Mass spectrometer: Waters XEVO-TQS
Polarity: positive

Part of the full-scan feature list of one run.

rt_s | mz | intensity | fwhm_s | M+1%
409 | 214.944 | 4.5e7 | 10 | -
409 | 214.816 | 4.4e7 | 12 | -
409 | 98.267 | 4.3e7 | 12 | -
409 | 215.008 | 4.3e7 | 12 | -
409 | 256.310 | 4.2e7 | 22 | -
409 | 215.200 | 3.7e7 | 10 | -
409 | 97.499 | 3.4e7 | 12 | -
409 | 138.997 | 3.4e7 | 12 | -
409 | 138.804 | 3.2e7 | 12 | -
409 | 139.189 | 3.1e7 | 12 | -
409 | 138.612 | 2.9e7 | 12 | -
409 | 138.548 | 2.3e7 | 12 | -
409 | 139.317 | 2.2e7 | 12 | -
409 | 138.484 | 2.0e7 | 10 | -
409 | 84.818 | 1.8e7 | 8 | -
409 | 84.690 | 1.8e7 | 8 | -
409 | 344.992 | 1.7e7 | 8 | -
409 | 84.626 | 1.6e7 | 8 | -
409 | 344.864 | 1.6e7 | 8 | -
409 | 255.349 | 1.6e7 | 8 | -
409 | 100.060 | 1.5e7 | 31 | -
409 | 85.010 | 1.5e7 | 8 | -
409 | 99.868 | 1.5e7 | 31 | -
409 | 99.676 | 1.4e7 | 31 | -
409 | 81.360 | 1.4e7 | 8 | -
409 | 99.740 | 1.3e7 | 31 | -
409 | 84.562 | 1.3e7 | 8 | -
409 | 85.139 | 1.2e7 | 10 | -
411 | 255.989 | 8.7e7 | 22 | -
411 | 126.317 | 8.5e7 | 33 | -
411 | 125.420 | 7.6e7 | 20 | -
411 | 255.477 | 5.8e7 | 24 | -
411 | 255.413 | 4.3e7 | 12 | -
411 | 126.381 | 4.3e7 | 14 | -
411 | 138.869 | 3.3e7 | 12 | -
411 | 97.435 | 2.6e7 | 12 | -
411 | 99.804 | 1.6e7 | 31 | -
411 | 100.252 | 1.6e7 | 31 | -
411 | 326.679 | 1.5e7 | 8 | -
411 | 100.188 | 1.5e7 | 31 | -
411 | 327.256 | 1.4e7 | 8 | -
419 | 850.187 | 9.5e7 | 6 | -
419 | 849.866 | 9.2e7 | 8 | -
425 | 147.386 | 6.1e7 | 20 | -
427 | 145.465 | 4.2e7 | 8 | -
427 | 655.314 | 3.2e7 | 14 | -
429 | 657.234 | 3.6e7 | 16 | -
433 | 424.001 | 7.1e7 | 71 | -
433 | 424.065 | 6.8e7 | 67 | -
433 | 424.193 | 5.3e7 | 24 | -
433 | 424.257 | 4.3e7 | 22 | -
433 | 424.321 | 3.9e7 | 14 | -
435 | 253.684 | 1.0e8 | 18 | -
435 | 363.304 | 1.0e8 | 135 | -
435 | 252.340 | 1.0e8 | 18 | -
435 | 253.620 | 9.9e7 | 18 | -
435 | 362.343 | 9.8e7 | 133 | -
435 | 254.261 | 8.5e7 | 18 | -
435 | 253.492 | 7.5e7 | 16 | -
435 | 363.368 | 7.1e7 | 133 | -
435 | 254.325 | 6.9e7 | 14 | -
435 | 252.404 | 5.5e7 | 12 | -
435 | 658.515 | 5.3e7 | 12 | -
435 | 658.323 | 5.1e7 | 12 | -
435 | 658.451 | 5.0e7 | 12 | -
435 | 658.259 | 4.9e7 | 12 | -
435 | 253.428 | 4.8e7 | 12 | -
435 | 363.432 | 4.7e7 | 14 | -
435 | 658.131 | 4.5e7 | 12 | -
435 | 658.643 | 4.4e7 | 12 | -
435 | 252.468 | 4.0e7 | 8 | -
437 | 423.937 | 7.5e7 | 31 | -
437 | 423.873 | 7.5e7 | 33 | -
437 | 423.745 | 6.7e7 | 69 | -
437 | 614.341 | 6.6e7 | 12 | -
437 | 614.469 | 6.5e7 | 10 | -
437 | 614.405 | 6.5e7 | 10 | -
437 | 424.129 | 6.5e7 | 45 | -
437 | 423.489 | 6.1e7 | 69 | -
437 | 614.277 | 6.0e7 | 12 | -
437 | 614.149 | 5.9e7 | 8 | -
437 | 614.213 | 5.9e7 | 10 | -
437 | 614.533 | 5.8e7 | 10 | -
437 | 614.085 | 5.7e7 | 10 | -
437 | 614.597 | 5.5e7 | 10 | -
437 | 658.387 | 5.4e7 | 12 | -
437 | 423.425 | 4.9e7 | 20 | -
437 | 422.208 | 4.9e7 | 22 | -
437 | 658.579 | 4.8e7 | 12 | -
437 | 658.195 | 4.7e7 | 12 | -
437 | 658.067 | 4.6e7 | 12 | -
437 | 658.707 | 4.2e7 | 12 | -
437 | 658.771 | 3.9e7 | 12 | -
437 | 658.003 | 3.5e7 | 12 | -
437 | 847.882 | 3.3e7 | 10 | -
439 | 526.311 | 8.4e7 | 8 | -
439 | 526.247 | 8.1e7 | 8 | -
439 | 526.439 | 8.0e7 | 8 | -
439 | 526.119 | 7.1e7 | 8 | -
439 | 423.809 | 6.8e7 | 69 | -
